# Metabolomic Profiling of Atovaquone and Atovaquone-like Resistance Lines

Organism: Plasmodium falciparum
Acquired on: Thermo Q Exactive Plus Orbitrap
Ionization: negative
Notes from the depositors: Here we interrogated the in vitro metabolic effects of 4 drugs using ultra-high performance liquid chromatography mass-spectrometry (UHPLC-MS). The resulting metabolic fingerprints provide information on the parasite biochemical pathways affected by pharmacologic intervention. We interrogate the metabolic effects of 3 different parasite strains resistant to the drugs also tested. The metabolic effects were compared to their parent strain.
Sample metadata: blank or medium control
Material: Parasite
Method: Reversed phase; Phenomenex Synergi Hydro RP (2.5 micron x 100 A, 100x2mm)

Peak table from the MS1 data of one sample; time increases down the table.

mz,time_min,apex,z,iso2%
233.159,13.57,5.9e4,-,-
176.909,13.57,5.3e4,-,-
272.150,13.57,5.0e4,-,-
197.043,13.58,2.7e5,-,-
224.129,13.58,1.5e5,1,-
142.087,13.58,1.0e5,-,-
182.119,13.58,8.1e4,-,-
159.894,13.58,7.5e4,-,-
160.893,13.58,7.5e4,-,-
156.895,13.58,6.6e4,-,-
164.889,13.58,6.1e4,-,-
263.009,13.60,1.3e5,-,-
160.935,13.65,3.5e5,-,-
165.019,13.65,2.9e5,1,-
379.057,13.65,5.5e4,-,-
219.087,13.66,7.6e4,-,-
215.056,13.66,5.8e4,-,-
191.020,13.68,8.7e4,-,-
259.839,13.69,2.0e5,-,-
348.185,13.69,1.5e5,-,-
198.992,13.69,1.2e5,-,-
314.877,13.69,9.7e4,-,-
120.994,13.69,9.2e4,-,-
238.891,13.69,8.5e4,-,-
229.002,13.69,8.0e4,-,-
276.931,13.69,7.5e4,-,-
147.030,13.69,5.2e4,-,-
133.014,13.69,5.1e4,-,-
248.165,13.69,5.0e4,-,-
196.885,13.70,2.5e5,-,-
203.056,13.70,2.5e5,-,-
255.085,13.70,2.1e5,-,-
254.949,13.70,2.0e5,-,-
200.945,13.70,1.9e5,-,-
284.223,13.70,1.7e5,1,-
140.967,13.70,1.5e5,-,-
196.923,13.70,1.4e5,-,-
479.040,13.70,1.4e5,-,-
153.056,13.70,1.4e5,-,-
190.032,13.70,1.1e5,-,-
336.859,13.70,1.0e5,-,-
443.028,13.70,9.7e4,-,-
332.190,13.70,8.2e4,-,-
152.019,13.70,7.4e4,-,-
247.119,13.70,7.4e4,-,-
218.905,13.70,6.2e4,-,-
292.896,13.70,5.9e4,-,-
206.994,13.70,5.5e4,-,-
155.035,13.70,5.1e4,-,-
162.931,13.70,5.1e4,-,-
199.061,13.70,5.0e4,-,-
145.014,13.70,5.0e4,-,-
161.045,13.70,4.9e4,-,-
119.035,13.71,5.0e4,-,-
200.986,13.72,1.5e5,-,-
187.025,13.72,5.4e4,-,-
153.016,13.73,9.9e4,-,-
403.054,13.73,9.1e4,-,-
334.131,13.73,8.7e4,-,-
204.942,13.73,7.4e4,-,-
215.093,13.74,1.8e5,-,-
158.090,13.74,5.8e4,-,-
411.083,13.76,2.6e5,1,-
279.106,13.76,1.9e5,-,-
278.110,13.76,8.6e4,-,-
199.098,13.77,2.2e5,-,-
138.056,13.77,1.2e5,-,-
175.061,13.77,1.2e5,-,-
168.981,13.77,1.0e5,-,-
300.237,13.77,8.1e4,-,-
163.040,13.80,1.9e5,-,-
282.169,13.80,8.4e4,-,-
156.067,13.81,3.6e5,1,-
174.113,13.81,2.0e5,-,-
310.169,13.81,1.3e5,-,-
275.202,13.81,9.7e4,-,-
281.122,13.81,9.0e4,-,-
320.206,13.81,8.6e4,-,-
261.096,13.81,8.5e4,-,-
223.059,13.81,7.5e4,-,-
378.188,13.81,6.9e4,-,-
183.114,13.81,5.8e4,-,-
324.216,13.81,5.4e4,-,-
319.078,13.81,5.0e4,-,-
257.101,13.82,1.2e5,-,-
323.148,13.85,1.1e5,-,-
382.258,13.86,9.7e4,1,-
300.254,13.86,7.0e4,-,-
302.234,13.86,6.6e4,-,-
145.069,13.87,1.4e5,-,-
191.090,13.88,2.6e5,-,-
188.098,13.88,1.7e5,-,-
250.115,13.88,1.4e5,-,-
233.101,13.88,1.4e5,-,-
152.039,13.88,1.0e5,-,-
266.153,13.88,7.7e4,-,-
241.075,13.88,6.8e4,-,-
113.061,13.88,6.6e4,-,-
360.239,13.89,7.9e4,-,-
190.093,13.89,5.8e4,-,-
304.213,13.90,2.7e5,1,-
303.076,13.90,2.3e5,1,-
313.129,13.90,2.1e5,1,-
207.105,13.90,9.0e4,-,-
232.104,13.90,8.6e4,-,-
319.176,13.90,7.1e4,-,-
441.334,13.90,6.4e4,-,-
372.239,13.90,5.8e4,-,-
348.203,13.90,5.1e4,-,-
251.111,13.91,3.1e5,1,-
245.120,13.91,2.0e5,-,-
115.076,13.91,1.4e5,-,-
390.250,13.91,1.1e5,-,-
376.271,13.91,9.3e4,1,-
265.036,13.91,7.8e4,-,-
331.216,13.91,5.6e4,-,-
331.108,13.91,5.5e4,-,-
318.192,13.91,5.4e4,-,-
389.150,13.91,5.3e4,-,-
213.075,13.92,3.3e5,-,-
203.046,13.92,1.2e5,-,-
373.151,13.92,1.1e5,-,-
299.167,13.92,1.1e5,-,-
271.116,13.92,1.1e5,-,-
254.103,13.92,8.5e4,-,-
374.255,13.92,6.7e4,-,-
395.166,13.92,5.7e4,-,-
295.077,13.92,5.6e4,-,-
190.097,13.92,5.3e4,-,-
309.093,13.92,2.2e5,1,-
255.121,13.92,1.9e5,-,-
501.427,13.92,1.7e5,1,-
346.224,13.92,1.1e5,-,-
329.083,13.92,7.7e4,-,-
321.192,13.92,6.4e4,-,-
181.064,13.92,6.1e4,-,-
385.080,13.92,6.0e4,-,-
244.124,13.92,5.8e4,-,-
145.098,13.93,6.9e4,-,-
213.113,13.93,6.0e4,-,-
391.310,13.94,1.9e5,1,-
225.038,13.94,6.1e4,-,-
145.099,13.94,5.9e4,-,-
290.197,13.95,1.6e5,1,-
236.106,13.95,6.4e4,-,-
200.129,13.96,3.3e5,1,-
268.192,13.96,6.8e4,-,-
201.124,13.97,8.1e4,-,-
199.061,13.98,1.9e5,-,-
157.050,13.98,1.5e5,-,-
393.307,13.98,6.3e4,-,-
204.124,13.99,1.2e5,-,-
197.082,13.99,1.2e5,-,-
199.098,14.01,2.0e5,1,-
205.072,14.01,1.1e5,-,-
369.157,14.04,5.1e4,-,-
316.249,14.05,1.8e5,1,-
233.103,14.05,1.8e5,-,-
141.056,14.05,1.6e5,-,-
204.124,14.05,1.3e5,-,-
199.109,14.05,1.1e5,-,-
243.010,14.05,7.8e4,-,-
333.055,14.05,7.2e4,-,-
188.982,14.06,7.5e4,-,-
229.108,14.07,6.0e4,-,-
368.154,14.09,3.6e5,-,-
159.086,14.09,5.0e4,-,-
211.098,14.12,2.4e5,1,-
272.223,14.12,1.7e5,1,-
215.176,14.13,3.7e5,1,-
341.245,14.13,7.1e4,-,-
382.227,14.15,5.9e4,-,-
368.242,14.16,3.2e5,1,-
329.281,14.16,1.8e5,1,-
322.215,14.16,1.6e5,1,-
392.264,14.16,1.6e5,1,-
204.124,14.16,1.2e5,-,-
348.256,14.16,1.1e5,-,-
179.083,14.16,9.8e4,-,-
391.267,14.16,8.8e4,-,-
330.246,14.16,7.5e4,-,-
573.485,14.16,7.0e4,-,-
179.035,14.16,6.8e4,-,-
432.333,14.16,6.0e4,-,-
369.157,14.16,5.0e4,-,-
212.166,14.17,2.9e5,1,-
198.077,14.17,1.8e5,-,-
240.124,14.17,1.2e5,-,-
200.093,14.17,1.0e5,-,-
340.213,14.17,9.8e4,-,-
300.218,14.17,6.3e4,-,-
237.074,14.18,3.3e5,1,-
211.059,14.18,1.0e5,-,-
314.197,14.18,8.2e4,-,-
260.099,14.20,6.1e4,-,-
301.166,14.20,5.6e4,-,-
298.202,14.20,5.5e4,-,-
261.096,14.21,1.2e5,-,-
259.166,14.24,1.9e5,1,-
227.148,14.24,6.6e4,-,-
